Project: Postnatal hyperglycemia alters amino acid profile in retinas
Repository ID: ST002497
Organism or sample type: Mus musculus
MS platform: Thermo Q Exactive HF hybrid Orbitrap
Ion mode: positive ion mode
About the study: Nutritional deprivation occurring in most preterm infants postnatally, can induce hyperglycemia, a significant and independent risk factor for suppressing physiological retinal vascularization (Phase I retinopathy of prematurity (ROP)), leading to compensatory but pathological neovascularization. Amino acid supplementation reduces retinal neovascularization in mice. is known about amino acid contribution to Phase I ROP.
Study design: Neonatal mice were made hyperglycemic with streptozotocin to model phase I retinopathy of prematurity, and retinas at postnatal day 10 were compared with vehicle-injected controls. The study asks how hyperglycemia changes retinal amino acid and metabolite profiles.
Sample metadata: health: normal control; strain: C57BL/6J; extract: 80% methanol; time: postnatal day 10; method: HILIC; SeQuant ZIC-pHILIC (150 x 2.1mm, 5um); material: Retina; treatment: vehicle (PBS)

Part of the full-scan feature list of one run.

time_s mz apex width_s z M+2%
159 300.2895 7.2e6 17 1 2
159 376.2592 8.5e5 16 1 -
160 307.2166 1.3e6 16 1 -
160 279.2316 7.2e5 14 1 -
162 105.0703 2.2e6 15 1 -
162 259.1902 1.2e6 14 1 -
162 149.0233 8.3e5 13 1 -
163 404.2064 5.9e7 15 1 3
163 387.1798 3.3e7 15 1 3
163 430.2029 9.4e5 15 1 -
163 311.1850 7.2e5 12 1 -
163 223.0964 6.7e5 12 1 -
163 177.0546 6.6e5 12 1 -
163 236.1127 5.5e5 11 - -
165 267.1224 2.4e6 15 1 -
165 121.0650 9.6e5 15 1 -
165 243.1827 8.3e5 17 2 -
165 384.2954 7.2e5 16 1 -
165 288.1050 5.8e5 16 1 -
167 316.2116 2.5e6 14 1 -
167 215.1576 7.1e5 14 1 -
168 300.1592 4.8e6 16 1 -
168 241.1730 1.2e6 14 1 -
168 206.0667 1.1e6 11 1 -
168 228.1957 7.5e5 19 - -
168 194.1399 7.3e5 9 - -
168 116.0532 7.3e5 16 - -
168 267.1853 5.7e5 17 1 -
170 309.2268 5.7e5 13 1 -
170 326.2534 5.3e5 13 1 -
170 295.1803 5.1e5 17 - -
171 199.1803 3.7e6 13 1 -
173 331.2046 1.7e6 11 1 4
173 359.9875 8.8e5 33 1 43
173 88.0222 7.5e5 18 - -
173 203.1211 6.0e5 11 - -
174 229.1368 2.9e7 12 1 4
174 225.1959 2.8e7 17 1 1
174 187.1262 1.3e7 12 1 3
174 251.9808 9.4e5 37 1 40
176 178.0354 1.5e6 10 1 7
176 220.0460 1.5e6 12 1 10
176 251.1849 1.4e6 11 1 -
176 496.3396 5.2e5 20 1 -
178 230.0844 1.6e6 11 1 4
178 238.0316 1.1e6 11 1 33
178 437.3483 5.4e5 12 1 -
179 238.0991 1.4e8 15 1 33
179 207.0570 1.9e6 15 1 32
179 285.1593 1.7e6 14 1 -
179 125.0154 1.5e6 15 - -
179 88.0763 1.3e6 15 - -
179 179.0620 8.9e5 14 1 32
181 213.1595 9.2e7 12 1 -
181 358.9795 5.6e5 30 - -
181 216.1956 5.2e5 14 1 -
181 520.3327 5.1e5 13 1 -
181 220.0886 5.0e5 15 1 36
182 171.1490 3.4e7 12 1 -
182 217.1004 1.3e6 10 1 5
182 238.0346 5.8e5 5 - -
182 279.1335 5.0e5 12 - -
183 175.0899 8.9e5 10 - -
183 238.1665 7.8e5 9 - -
183 476.3064 7.3e5 12 1 -
183 185.1283 7.0e5 10 1 -
183 213.2166 5.9e5 7 1 -
183 324.0831 5.8e5 13 1 -
185 221.0742 3.6e6 13 1 3
185 244.1904 2.2e6 10 1 -
185 173.1107 1.6e6 11 1 4
185 432.2801 1.1e6 11 1 -
185 226.1800 9.0e5 10 1 -
185 208.1331 6.4e5 10 1 -
185 224.0836 5.2e5 11 1 33
185 282.0725 5.1e5 13 1 9
188 388.2537 1.2e6 11 1 -
189 195.1239 1.8e6 7 1 6
189 193.1434 1.2e6 10 1 -
190 344.2277 1.5e6 10 1 -
190 190.0896 1.2e6 7 1 -
190 201.1233 1.1e6 9 1 3
190 180.1019 6.9e5 9 1 -
190 128.1072 6.6e5 9 - -
193 156.1383 5.2e6 12 1 5
193 157.1335 4.3e6 10 1 -
195 159.1128 2.0e6 12 1 -
195 300.2015 1.8e6 8 1 -
195 262.1647 6.9e5 9 1 -
195 215.1390 5.6e5 9 1 -
196 194.1175 2.1e6 9 - -
196 161.0743 1.4e6 9 1 -
196 265.1643 7.4e5 6 - -
198 176.0739 1.0e7 6 1 3
198 192.1594 2.8e6 9 1 -
198 302.1959 2.5e6 6 1 -
198 239.1486 2.2e6 6 1 -
198 256.1752 2.2e6 6 1 2
198 187.1441 1.4e6 9 1 -
198 251.1389 8.4e5 6 1 -
198 282.1367 8.4e5 6 1 -
198 239.1390 8.1e5 9 1 -
198 278.1054 5.3e5 7 1 -
203 195.1226 1.3e6 20 1 -
203 104.0710 1.1e6 73 - -
204 117.1025 2.0e6 16 1 -
208 114.0917 1.4e6 18 1 -
209 143.1179 5.4e6 15 1 -
209 145.0971 1.5e6 17 1 -
210 219.0796 1.3e6 45 1 -
214 162.0582 4.3e6 43 - -
218 181.0259 6.1e5 17 1 -
220 128.9536 8.7e5 61 - -
220 198.0524 5.2e5 17 1 -
224 167.9935 5.6e5 13 1 5
226 138.0913 5.3e5 17 1 -
229 221.1105 3.5e6 27 1 3
231 100.0762 4.9e5 65 - -
243 144.9820 4.5e6 25 1 45
244 136.0618 5.0e5 29 - -
246 174.0218 1.0e6 29 1 3
246 299.0997 9.9e5 27 1 -
250 192.0686 7.5e5 31 - -
251 298.0965 8.9e6 27 - -
253 131.0815 8.7e6 17 1 -
253 88.0763 1.9e6 16 1 -
255 123.0797 1.8e6 8 - -
256 89.0715 4.1e6 16 1 -
256 159.1126 2.6e6 23 1 -
261 123.0799 4.8e6 12 - -
261 79.0219 7.0e5 15 - -
262 123.0302 4.2e6 5 - -
262 122.9806 6.4e5 7 - -
266 123.0553 4.4e8 21 1 -
266 164.0817 1.8e6 21 1 -
267 119.0607 1.1e6 20 1 -
268 124.0525 2.9e6 20 1 -
268 80.0501 6.3e5 20 1 -
270 125.0618 6.9e5 20 - -
271 175.0476 5.0e5 17 1 -
272 123.0791 1.0e6 5 - -
275 123.0309 4.5e6 14 - -
279 123.0309 1.6e6 5 - -
280 123.0800 9.5e5 9 - -
281 153.0657 7.8e6 26 - -
281 123.0313 7.8e5 7 - -
285 148.0425 1.2e7 25 1 4
285 250.0932 2.6e6 21 1 -
285 205.0640 1.6e6 25 1 -
285 152.0497 1.5e6 23 - -
285 154.0690 5.0e5 25 - -
293 176.0375 1.0e6 23 1 3
295 246.1697 8.0e6 36 1 -
296 202.1799 3.5e6 28 1 -
310 226.0531 1.1e6 25 - -
314 146.0270 1.5e6 25 1 3
333 113.0349 5.5e5 28 1 -
340 232.1541 2.2e7 24 1 -
349 372.0774 5.6e5 35 - -
351 268.1034 3.2e8 25 1 1
351 479.1917 1.4e6 26 1 4
351 290.0855 1.1e6 19 1 -
353 269.1019 3.9e6 25 - -
353 268.1852 1.5e6 11 - -
354 268.0244 2.2e6 23 1 -
354 276.1800 1.6e6 24 - -
354 272.0963 5.7e5 20 - -
357 268.1822 1.9e6 9 1 -
357 191.0483 1.8e6 24 1 4
360 134.0270 1.7e7 20 1 3
360 88.0221 3.2e6 18 - -
361 138.0340 1.6e6 20 - -
361 268.0263 9.0e5 10 - -
361 171.1490 7.6e5 55 - -
362 150.1124 2.4e6 11 1 -
370 136.0617 3.5e7 34 1 -
370 220.1177 3.4e7 21 1 1
370 139.0501 1.1e6 15 1 -
370 137.0588 5.7e5 19 - -
370 202.1072 4.8e5 21 - -
371 242.0996 3.8e6 19 1 1
371 223.9495 8.5e5 27 1 38
383 166.0722 3.7e6 18 1 -
389 114.0664 4.1e7 18 1 -
389 132.0656 1.4e6 36 - -
390 218.1384 1.2e7 22 1 -
393 104.0710 1.8e6 40 1 -
395 234.0767 3.8e6 21 1 3
396 171.1126 1.2e6 48 - -
397 267.0583 7.4e5 15 1 -
399 212.0947 1.3e7 28 1 3
399 113.0349 4.6e6 15 1 1
399 141.0657 3.2e6 18 1 -
399 245.0765 2.6e6 15 1 -
401 241.1543 5.8e6 20 1 1
401 115.0868 1.4e6 12 1 -
402 114.0554 8.8e5 19 1 -
402 166.1255 6.6e5 10 - -
402 166.0484 6.2e5 8 - -
404 137.0748 1.1e6 9 - -
